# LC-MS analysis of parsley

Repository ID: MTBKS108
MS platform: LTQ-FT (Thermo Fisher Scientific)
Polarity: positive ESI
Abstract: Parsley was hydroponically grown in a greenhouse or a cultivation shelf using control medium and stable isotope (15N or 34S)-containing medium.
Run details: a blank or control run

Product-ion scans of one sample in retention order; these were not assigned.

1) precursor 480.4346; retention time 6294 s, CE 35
169.1303 13.8
249.1692 7.9
265.3187 8.8
275.0797 10.1
280.0161 16.4
292.1774 8.0
294.2034 8.0
296.1725 11.7
307.2655 12.6
308.2771 8.6
322.2902 8.6
333.2624 15.0
347.0860 12.7
348.2497 14.2
349.9181 18.2
365.3377 9.9
374.9854 15.5
376.3157 7.8
391.9520 13.8
398.4075 7.9
405.6573 8.0
406.3817 9.5
418.3722 30.0
419.7240 9.9
420.4342 55.3
421.3595 10.3
422.2650 23.9
423.2571 23.5
424.3313 15.9
425.3181 52.6
434.4468 7.7
435.3943 13.0
444.4128 18.7
445.2201 13.2
462.4212 100.0
463.4301 32.3

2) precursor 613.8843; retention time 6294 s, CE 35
237.0401 11.0
251.1532 10.6
253.1283 30.4
255.1138 15.8
283.1716 12.5
293.0416 11.6
323.1415 16.1
351.3336 22.9
353.1192 13.5
367.2526 20.8
381.1345 12.5
395.2570 9.7
407.1754 12.5
409.0266 12.3
423.3719 29.4
427.2595 14.7
439.2368 13.5
441.4253 15.2
465.3630 13.4
469.3387 16.5
472.3601 12.6
481.1425 16.6
483.4037 33.3
511.4462 13.0
521.4247 11.4
525.2763 69.5
526.2894 10.0
539.3179 24.8
553.3917 49.4
555.1240 55.2
556.7783 9.8
569.5028 43.4
570.5093 17.9
577.6170 16.2
595.4200 100.0
596.2607 14.8

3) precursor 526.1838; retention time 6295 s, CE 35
197.1416 20.1
288.8038 18.0
294.2104 13.9
295.3036 20.3
307.1785 18.0
323.1715 18.3
325.3348 17.1
327.3045 37.7
339.0191 21.1
352.4241 15.9
353.2609 27.2
380.3781 29.6
393.2944 16.6
407.7529 19.5
423.4985 15.9
424.3223 21.2
425.1741 15.0
437.2394 48.5
438.3153 26.2
445.2820 16.6
452.3572 34.0
453.2156 16.5
454.4198 14.3
462.8663 23.1
466.4291 77.6
467.3927 41.8
468.4866 15.4
476.7331 15.1
477.4592 25.9
489.5930 17.8
491.0767 16.7
494.5919 33.8
495.2958 37.0
507.3298 75.4
508.5161 96.3
509.3519 100.0

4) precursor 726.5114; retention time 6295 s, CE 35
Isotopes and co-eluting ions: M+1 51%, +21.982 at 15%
323.0959 21.9
431.2968 15.6
460.4515 17.3
480.4662 17.2
490.3616 18.6
501.2880 18.4
505.3984 17.6
536.1202 27.3
538.4578 18.8
541.4721 16.6
594.4994 19.4
597.3776 37.7
623.5639 25.0
627.6293 15.4
638.4700 24.2
639.4333 40.1
641.3176 33.8
645.6026 24.5
647.3502 26.0
652.5134 35.6
659.4496 40.6
663.3727 17.0
667.4644 37.5
668.2151 27.9
669.3442 18.3
673.6776 16.3
677.2424 88.7
680.3947 32.8
682.7010 26.1
683.4456 17.1
689.8912 20.0
694.8138 43.0
695.4536 100.0
707.5710 35.5
708.3889 87.5
709.2864 76.8

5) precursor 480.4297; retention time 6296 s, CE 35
170.9688 8.1
237.1573 9.8
239.2813 7.1
251.2694 11.8
275.0831 23.0
279.1074 7.6
293.0893 12.8
304.3732 7.7
334.3457 10.6
346.7789 10.4
349.1526 12.9
350.3878 11.4
353.2141 9.0
355.3557 10.7
368.2859 8.0
374.3668 7.2
377.2546 11.4
378.2788 10.6
379.7760 12.5
380.4660 7.9
392.3992 17.5
406.4676 13.0
420.3520 56.6
421.2249 12.9
422.3898 40.2
423.3431 15.0
424.3257 11.7
425.1976 50.5
431.3106 7.1
435.4367 8.3
436.5286 12.9
444.3504 14.2
445.2957 32.5
449.0574 33.6
462.2968 100.0
463.2849 41.8

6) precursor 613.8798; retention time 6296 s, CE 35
211.0307 16.3
251.0122 27.7
279.1038 15.6
293.2050 19.5
295.2907 19.0
309.1967 34.6
311.1492 17.0
325.2395 27.1
351.0131 22.8
353.3322 30.6
367.3403 14.6
369.1851 18.7
381.3307 21.5
383.1356 22.5
407.2917 26.3
409.0754 35.1
423.4200 24.4
425.3145 57.9
427.2802 17.5
441.1748 19.8
453.4353 23.6
465.3050 26.9
481.3515 24.8
483.1830 47.8
509.5037 15.6
511.3207 16.8
513.2242 17.3
525.1420 30.5
539.3975 41.7
553.2023 95.4
555.4382 64.0
564.3676 15.1
567.5028 37.4
569.5580 18.9
595.3826 100.0
596.3686 35.2

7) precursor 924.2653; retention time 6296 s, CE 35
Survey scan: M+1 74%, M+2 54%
325.2826 24.4
431.2549 19.9
479.7047 18.3
496.2444 16.8
575.4846 15.2
581.4027 75.6
606.6446 59.9
657.5889 32.0
680.5928 38.1
683.8163 24.2
693.8334 29.0
707.6304 39.2
763.7808 25.9
778.7109 26.9
821.0206 47.1
832.6030 24.4
837.0200 64.8
844.8862 21.3
850.0375 100.0
864.1287 36.8
865.6053 44.2
866.5004 93.9
905.9224 13.8
906.7803 45.5

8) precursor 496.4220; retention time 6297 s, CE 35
277.7669 1.3
283.1671 7.5
296.0082 2.2
307.2354 2.3
311.0789 1.4
318.9127 1.3
338.2179 1.1
348.1728 1.8
351.3160 1.0
352.2674 1.1
354.3577 1.1
366.3252 2.2
408.1278 2.1
422.2919 3.9
423.1419 1.0
434.4184 1.4
435.4133 1.2
436.3645 4.8
437.9106 4.1
438.9920 1.6
440.2724 2.4
447.1925 3.3
451.1763 3.1
460.8963 3.5
464.7707 3.5
465.4519 16.2
479.1379 100.0

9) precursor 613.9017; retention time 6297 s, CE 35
177.1081 16.2
252.9866 18.3
255.1239 20.9
265.1751 17.4
269.3050 31.6
275.2020 17.0
309.2057 29.7
317.3027 18.2
325.1157 16.1
365.3745 18.1
367.2746 25.9
369.3621 18.0
381.3586 35.6
407.3148 17.1
437.1877 18.1
439.1555 26.5
441.3042 52.9
451.4335 18.5
455.2393 19.9
465.3679 26.2
483.3069 30.2
493.4583 21.9
525.3686 32.6
526.4111 20.3
539.3498 59.9
542.7186 19.0
551.4620 24.3
552.2375 17.2
553.3927 100.0
555.2929 42.5
567.6277 16.4
569.1602 37.1
570.3445 35.5
577.5324 27.0
595.4689 86.3
596.4018 49.5

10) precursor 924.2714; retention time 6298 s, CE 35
279.3056 31.5
419.5068 32.0
509.6112 45.7
544.8176 43.8
592.6008 39.0
605.5812 44.9
613.7914 21.3
649.6974 21.3
664.5867 57.0
669.6658 19.6
686.9703 40.2
693.6446 16.0
711.4008 17.7
733.6717 23.1
739.9308 28.3
749.7490 26.6
754.1254 65.0
793.5195 19.8
821.8262 100.0
822.9534 40.8
829.5537 42.0
835.3423 27.9
851.0565 40.7
862.6519 49.5
877.8969 97.0
879.6837 33.3
882.3539 51.1
885.8162 30.6
889.5864 40.8
905.8950 95.2
906.9246 56.3

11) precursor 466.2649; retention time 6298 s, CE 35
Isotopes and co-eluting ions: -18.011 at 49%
181.0529 10.1
210.7968 8.1
233.1797 8.3
253.2320 17.1
270.0999 8.7
306.2736 11.6
308.3064 15.2
320.3760 19.2
326.2186 15.6
352.4364 11.7
364.2187 9.1
366.4023 14.9
377.2625 9.4
378.1437 23.5
381.1694 13.8
388.8825 10.3
390.3313 24.4
392.0176 23.1
393.1714 12.1
403.4408 8.4
404.2476 27.0
405.2976 34.6
406.3748 52.1
407.4673 30.2
408.1956 52.1
409.0077 8.9
415.0303 8.2
417.1479 15.1
420.2950 26.0
421.9325 10.4
429.7364 23.1
430.4925 17.7
434.2290 9.2
435.2913 18.0
447.5250 64.5
448.3859 100.0

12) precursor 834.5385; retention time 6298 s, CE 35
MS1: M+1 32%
281.1340 15.9
313.2869 35.7
314.3522 49.7
335.1869 13.2
539.1601 19.3
540.3328 20.4
559.3605 10.6
561.2714 34.6
562.4844 9.9
573.6232 45.0
574.5814 56.5
578.0110 11.8
589.5010 19.7
591.4764 28.5
592.3129 68.5
617.1827 19.5
643.0595 10.5
645.4301 10.2
647.6076 14.8
661.6360 12.3
703.4526 18.6
705.5128 10.1
733.7049 11.7
746.3112 22.7
747.7195 17.0
749.7258 10.1
759.3940 9.9
761.4419 29.9
775.4455 56.3
777.6767 33.2
782.4836 20.8
789.5349 12.2
799.7622 40.6
800.4713 37.3
817.4579 100.0
818.3577 91.4

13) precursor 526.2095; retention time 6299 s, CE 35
237.2624 10.9
251.2517 11.9
253.1264 11.4
279.2377 26.6
281.2801 26.5
283.9781 10.3
295.3638 27.3
312.0367 22.0
327.3192 20.5
334.2916 10.5
337.3229 10.7
351.3528 24.1
353.0786 20.7
381.3589 11.9
382.1716 20.8
393.3053 21.3
409.4322 21.4
426.4330 22.8
437.3990 17.2
439.4624 12.5
451.1238 16.8
452.1904 19.8
459.4150 11.8
463.3443 16.1
465.4475 20.8
466.3076 46.2
467.4590 18.5
468.4995 20.7
477.0712 32.2
480.3015 24.5
491.2681 13.3
494.2945 25.9
495.4108 37.3
507.3103 69.4
508.2559 61.9
509.2444 100.0

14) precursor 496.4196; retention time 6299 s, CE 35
168.9848 2.4
193.1272 1.1
211.1884 1.2
237.2705 1.8
268.1152 1.6
283.2252 5.9
285.0528 1.9
308.1777 4.3
310.2098 1.5
320.9408 1.8
322.2667 1.2
323.2243 1.2
324.1299 1.7
365.1860 1.1
394.3557 2.4
396.2226 1.3
407.2693 2.1
408.3841 4.0
409.2626 1.9
429.4428 1.2
433.2105 1.1
436.3041 5.5
437.2957 2.6
438.2182 6.5
439.2207 1.6
440.1832 5.4
447.3396 7.0
450.3746 3.0
451.4697 6.6
453.3479 1.6
460.0936 1.7
461.1370 2.8
464.7649 4.7
465.3657 27.2
479.2623 100.0
479.8883 2.3

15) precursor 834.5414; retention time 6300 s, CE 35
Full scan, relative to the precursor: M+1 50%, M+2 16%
313.2564 33.5
314.2165 23.0
335.3015 12.5
336.3415 13.9
461.3328 16.6
491.6017 13.8
505.2890 14.8
533.5436 12.6
539.2621 29.9
540.4587 14.1
561.1952 27.0
562.2664 34.7
573.6105 46.7
574.5175 74.5
575.5345 13.9
589.6473 12.9
591.5652 54.8
592.4627 48.7
621.5610 14.4
645.5295 14.4
647.2325 15.2
661.1202 16.5
663.4520 12.8
689.2884 16.3
703.4630 19.1
705.5993 23.8
715.4285 13.5
717.5480 16.1
747.5618 19.8
761.6511 16.3
775.5060 65.6
782.4401 20.1
799.7917 13.5
800.5548 35.2
817.7180 100.0
818.3909 78.7

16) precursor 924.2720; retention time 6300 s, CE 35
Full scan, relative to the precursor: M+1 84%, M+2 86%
367.2980 25.2
420.3103 11.0
433.4609 12.1
485.4833 19.7
553.0891 13.2
557.4774 28.6
565.5058 55.3
579.3377 27.6
581.7501 33.2
667.7499 16.3
670.4521 21.6
725.4004 21.7
726.7322 32.9
751.5736 16.5
772.7458 20.9
787.9708 9.9
791.2314 26.0
792.0405 31.1
823.7455 24.2
844.0998 20.6
849.4788 100.0
860.6083 18.4
861.7440 64.1
863.6783 42.9
866.7231 64.4
880.4844 58.1
905.8680 30.8
907.1340 49.0

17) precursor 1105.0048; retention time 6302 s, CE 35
424.3853 72.7
884.8789 69.7
974.2633 100.0

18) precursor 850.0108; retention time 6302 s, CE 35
833.5645 100.0

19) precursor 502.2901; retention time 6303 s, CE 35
319.3643 56.1
324.1249 34.4
355.3671 18.7
357.1920 32.8
442.0908 78.9
445.1755 23.5
449.3202 58.6
456.3727 39.7
485.0251 100.0

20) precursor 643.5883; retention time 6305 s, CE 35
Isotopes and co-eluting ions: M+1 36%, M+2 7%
220.9049 11.1
280.1663 8.2
287.1244 7.7
321.1655 49.0
353.0980 28.0
373.2663 19.3
381.1777 13.7
397.9861 12.6
401.4142 17.9
415.2197 15.7
420.3585 11.0
431.2753 6.6
432.0448 10.4
433.6919 12.6
437.3973 16.4
440.8749 23.9
486.1397 12.8
489.9407 6.5
490.5955 9.3
493.7845 14.1
500.0229 7.0
513.2218 7.7
515.8875 16.8
523.5740 43.2
529.7887 26.1
530.8980 6.6
533.6939 10.8
537.2923 13.1
582.4003 8.2
597.1213 31.1
617.3531 19.0
625.6602 100.0
626.5341 48.7
627.6514 49.8
629.2017 20.6
632.2108 12.4

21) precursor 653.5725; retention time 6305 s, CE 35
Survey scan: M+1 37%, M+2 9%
191.1017 14.2
199.1277 11.7
201.2009 33.0
215.1497 29.1
228.9696 17.7
232.9913 9.3
257.7284 12.9
371.2110 12.1
373.1755 11.1
383.4185 100.0
385.1996 10.6
389.2202 13.5
391.2589 10.6
401.1318 21.6
432.6544 35.0
450.1314 9.2
469.3352 9.7
485.4654 15.0
494.5969 8.8
504.0152 36.5
539.5338 15.1
555.3783 25.2
567.8857 11.2
578.6740 16.3
581.4003 10.4
590.8143 8.8
593.9411 12.8
607.1631 24.1
612.0408 54.6
626.2269 16.4
631.8652 12.3
634.9623 66.4
635.5783 39.8
636.3644 23.8
637.2863 11.7
652.0174 10.1

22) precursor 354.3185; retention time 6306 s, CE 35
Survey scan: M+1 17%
128.9878 2.1
295.2039 6.4
313.2133 100.0
330.9966 37.0
336.1984 1.7

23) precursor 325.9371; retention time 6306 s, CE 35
157.0954 1.5
209.2200 1.1
212.0840 2.7
213.1428 2.4
223.2472 1.1
233.0864 2.5
248.1889 1.4
251.1848 1.1
267.0977 1.3
268.2845 28.0
269.1571 100.0
270.1729 8.8
279.0860 1.2
280.9683 1.1
283.1106 1.2
284.3370 7.3
285.0484 11.1
286.9731 1.2
289.3128 1.8
293.3371 3.9
298.1417 3.7
302.8737 2.1
304.8550 1.4
307.1928 7.9
308.2004 5.6
309.2817 2.1
317.2985 2.7

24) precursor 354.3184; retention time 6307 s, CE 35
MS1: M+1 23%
111.0467 1.3
129.0366 2.0
295.2288 7.3
313.1578 100.0
313.8323 1.1
331.0206 33.1
336.1305 1.8

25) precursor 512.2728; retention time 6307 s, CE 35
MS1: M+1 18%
200.7705 5.5
230.2056 4.1
256.1761 5.7
270.8348 5.3
317.1561 6.3
322.4001 6.6
323.7381 5.9
352.1978 5.0
354.9160 7.5
372.0085 5.6
384.8712 8.5
393.7251 9.3
400.0028 5.4
403.8795 4.6
406.7517 11.6
413.0851 8.8
433.3506 6.4
440.2236 17.0
449.0663 4.8
452.6636 11.8
466.4173 15.7
468.5505 24.8
470.9907 14.9
471.7580 8.9
476.1522 8.9
483.7900 6.0
485.8726 8.2
489.3518 28.5
491.1064 11.7
492.0405 4.0
494.1630 92.0
495.0959 100.0
496.1055 11.6
502.6902 11.4
503.3532 5.5
506.5131 13.1

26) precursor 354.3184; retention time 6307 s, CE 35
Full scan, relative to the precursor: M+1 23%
130.0460 1.1
207.0388 1.8
227.0954 1.3
238.0996 1.0
245.1461 1.5
245.8735 1.5
263.0896 1.9
267.0752 8.7
284.8195 1.8
291.0157 7.7
292.0481 1.0
295.1570 1.8
296.1971 6.0
300.1225 1.1
309.1935 3.0
311.2066 1.3
311.8725 2.2
314.1017 100.0
325.1801 1.0
326.9249 2.4
328.2946 1.9
331.3016 7.8
332.1742 27.2
337.1366 9.1
338.3406 6.7
349.3824 1.5

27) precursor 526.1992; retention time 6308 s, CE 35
195.1922 7.3
199.1134 7.6
244.0153 11.3
295.1664 12.8
297.2060 14.4
307.9572 19.4
324.2595 7.4
330.7762 36.3
340.1973 14.7
370.7983 8.9
372.8237 7.7
422.8366 6.8
451.0508 7.3
459.1270 7.1
466.4924 8.6
467.7543 13.9
470.2907 15.8
473.4800 9.8
479.9344 33.6
480.9311 14.4
483.0742 32.4
484.7889 20.6
486.3072 14.7
493.7064 15.1
494.9163 16.3
495.9724 9.8
502.6696 15.3
505.4505 52.1
506.3312 8.8
507.2538 40.1
508.1231 100.0
509.2457 84.0
512.0752 11.1
515.2507 11.2
517.4755 17.2
520.1586 8.1

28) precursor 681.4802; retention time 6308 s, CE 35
300.6819 1.7
324.2972 2.8
371.4482 1.2
385.6686 2.9
387.2448 16.2
398.3201 1.3
422.8130 2.1
442.9934 1.4
444.1174 2.4
463.7214 1.4
471.4221 1.7
499.4348 3.3
514.7042 2.4
523.2964 1.0
567.3972 1.0
621.9208 1.6
622.6489 1.2
625.4416 2.8
635.1050 1.8
639.5556 9.1
640.2019 100.0
640.8640 1.8
646.4208 1.1
650.1334 1.0
653.2528 1.6
656.7039 4.0
657.3433 7.4
658.0150 9.7
659.2147 2.2
662.6573 2.7
663.3172 7.9
664.4144 1.3
669.5992 1.1
672.3952 2.4

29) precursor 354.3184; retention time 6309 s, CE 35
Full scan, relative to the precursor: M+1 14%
129.0244 2.3
291.1238 1.4
295.2702 7.2
313.1981 100.0
327.1056 1.4
331.0291 32.1
336.2198 2.5

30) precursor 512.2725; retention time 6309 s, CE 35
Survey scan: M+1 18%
275.1258 8.6
301.9013 7.7
310.1700 7.0
341.9329 7.4
353.3539 8.5
365.1278 6.8
368.1880 5.9
386.2499 6.5
397.1427 5.0
400.4175 7.3
425.2708 5.6
429.6740 8.0
437.8333 5.6
438.8814 8.7
447.1826 7.8
448.0212 16.2
451.2678 7.8
453.6934 9.8
456.2523 8.8
466.1642 17.2
468.0182 27.6
469.3207 39.1
471.0587 22.4
474.1878 6.4
481.0895 5.4
482.0017 8.1
483.9372 15.6
485.3503 10.9
488.9527 6.2
490.2243 13.5
492.0644 5.7
494.0792 59.8
495.3174 100.0
497.2214 8.9
502.8373 8.4
503.8070 31.9

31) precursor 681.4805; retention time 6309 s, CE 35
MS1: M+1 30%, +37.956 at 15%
343.8700 2.0
353.8286 1.6
358.7817 1.4
385.8087 3.4
387.2115 16.0
388.2330 1.2
425.1214 1.1
426.2166 1.8
427.9832 1.3
429.0416 1.2
430.9182 1.4
440.6784 1.8
443.9863 1.3
457.9865 1.9
472.1880 4.0
546.7568 1.4
552.9221 2.7
579.6634 2.9
588.3840 1.1
592.7224 2.1
620.7274 1.2
622.5511 1.0
625.4826 3.8
635.3212 1.2
637.4648 2.6
638.3887 1.9
640.1337 100.0
641.0477 1.2
649.7023 1.7
651.2016 2.0
651.9850 1.2
656.3671 2.1
657.4799 13.9
658.2548 4.8
659.2591 5.5
663.1982 8.2

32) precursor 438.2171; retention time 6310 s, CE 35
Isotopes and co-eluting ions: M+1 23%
164.0957 7.1
217.9831 6.6
260.8692 7.9
278.3309 7.2
292.0943 9.9
306.0609 16.4
312.2299 13.5
317.8818 5.6
322.1164 11.8
337.1211 7.4
348.8604 37.3
349.7988 12.0
354.2206 11.0
358.0523 12.3
365.2410 21.3
366.3380 21.7
372.6953 12.4
373.7004 6.2
378.1278 12.6
379.2270 40.0
381.9984 17.2
392.0956 33.7
393.2788 9.1
395.3687 6.8
397.0377 100.0
403.1662 5.6
408.8071 22.8
409.9456 15.3
411.3272 14.9
415.1240 27.9
419.4544 18.3
420.1623 82.6
421.1033 11.2
423.3272 6.8
428.8300 8.2
434.1512 6.8

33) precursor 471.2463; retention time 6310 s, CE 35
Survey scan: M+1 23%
176.9507 8.2
217.9107 41.4
229.2153 2.3
267.9037 2.8
286.0812 2.3
308.1892 2.1
313.3392 2.2
345.1404 3.4
370.7454 4.3
383.1517 6.8
384.0844 3.5
396.3067 2.6
397.0384 2.3
398.9110 2.5
400.3027 2.1
409.0312 3.3
410.2695 2.9
412.0345 2.7
413.2321 4.8
425.2671 9.2
426.0357 4.9
426.8833 2.8
427.9868 2.8
430.0822 100.0
441.0668 4.6
442.9402 5.9
445.4778 3.4
446.2328 4.3
447.1326 8.5
447.9093 9.7
448.9466 7.0
450.3277 4.6
453.0705 12.8
454.0151 4.4
459.1856 2.3
462.1470 11.5

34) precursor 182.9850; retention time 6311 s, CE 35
139.0318 1.4
141.8567 100.0
159.8164 1.0

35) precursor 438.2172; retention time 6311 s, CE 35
189.2163 14.2
310.9711 11.9
318.1597 9.5
348.0303 27.4
348.9445 26.8
353.2887 21.4
355.9904 8.7
364.0343 9.7
366.1504 14.0
366.8472 12.6
374.1196 10.1
379.3340 49.4
382.3141 8.2
384.9749 11.8
385.6831 9.0
391.8192 29.8
393.7939 11.6
397.0096 100.0
402.0309 24.4
405.9646 18.4
410.1719 44.2
411.1913 21.5
414.8434 19.5
415.7746 16.3
416.8320 21.3
417.7294 11.4
418.6659 13.4
419.4847 52.1
420.1711 99.3
421.1794 27.6
422.8835 27.3
424.0201 10.7
426.0993 15.5
428.2631 18.5
429.3976 47.3
430.4505 22.0

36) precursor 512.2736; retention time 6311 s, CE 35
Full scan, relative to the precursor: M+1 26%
341.3321 14.4
343.9591 17.0
349.9973 20.4
379.2140 21.9
380.9587 14.0
399.2703 12.8
421.9229 14.4
434.1625 16.7
435.9241 22.4
439.0106 26.1
442.3102 22.4
445.4409 15.1
450.4011 20.6
451.2818 16.8
452.3902 21.2
453.2083 30.4
456.0899 27.3
465.7778 30.6
466.5457 16.7
468.3160 38.2
469.3376 40.9
470.6879 94.0
471.4954 22.4
473.9565 28.3
476.0411 14.4
478.2214 20.3
481.3106 36.4
483.7753 48.1
485.2128 19.7
488.4037 19.5
489.4371 35.5
490.4054 14.4
494.3492 89.6
495.3987 100.0
496.8774 25.0
502.9077 48.5

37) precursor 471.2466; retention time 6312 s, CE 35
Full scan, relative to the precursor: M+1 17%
177.0155 5.2
214.0932 4.8
217.9496 16.0
232.9587 5.0
284.3125 4.8
319.0616 4.3
338.9773 9.1
358.4082 4.7
365.2400 7.0
371.1117 4.7
376.9864 4.0
378.7113 4.3
379.4176 4.9
383.0005 6.0
384.1354 7.1
391.1750 9.4
396.8315 5.3
399.2283 8.1
411.0177 6.2
425.0238 37.9
426.4777 8.1
427.3697 15.5
429.3852 18.8
430.0133 100.0
434.6840 6.3
435.2927 3.9
438.7467 4.9
440.7774 4.7
442.2662 8.3
443.1665 6.5
447.2805 12.3
447.9259 5.2
450.1150 7.6
453.0626 27.1
453.9880 20.4
462.1204 18.0

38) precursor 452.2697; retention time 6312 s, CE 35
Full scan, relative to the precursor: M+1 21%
148.9867 6.5
261.2074 7.2
279.1927 5.4
320.1663 6.6
348.7925 13.1
361.9262 23.2
362.8845 9.6
364.1079 10.0
368.2263 5.5
377.8850 6.6
380.4635 18.4
388.6529 19.9
397.2572 13.0
398.2805 10.4
401.9342 8.5
405.8448 20.4
407.0235 21.0
408.1571 21.8
411.0490 100.0
413.8935 7.6
416.4941 14.5
421.9889 15.1
423.7037 12.9
425.0545 23.7
428.7090 21.2
429.4785 20.8
430.3667 24.3
431.3414 9.5
432.9238 16.1
434.0219 51.8
435.2032 20.0
436.2784 22.8
437.0120 10.2
439.8997 6.2
442.7416 39.8
443.6610 23.5

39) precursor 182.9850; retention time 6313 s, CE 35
138.9975 1.7
141.8889 100.0
159.7863 1.2

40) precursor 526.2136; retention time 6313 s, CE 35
228.2112 15.0
313.8130 14.9
324.3917 21.0
375.4022 15.9
397.2188 26.8
445.2979 20.8
449.8183 19.8
452.1821 15.5
453.4449 20.0
454.0532 17.2
455.2587 17.4
463.3457 16.9
465.3282 14.3
466.4710 27.7
470.0979 39.4
478.7494 19.6
480.1026 60.5
484.8318 78.1
490.3044 21.8
492.4276 16.0
495.2652 21.5
496.0847 32.3
497.3173 17.3
498.2236 32.3
499.1528 61.0
500.5344 16.7
502.4834 18.0
503.2109 20.7
504.0708 23.2
506.1042 16.4
507.5814 61.9
508.4260 80.8
509.1227 100.0
513.6207 15.6
516.4736 60.1
517.4714 51.7
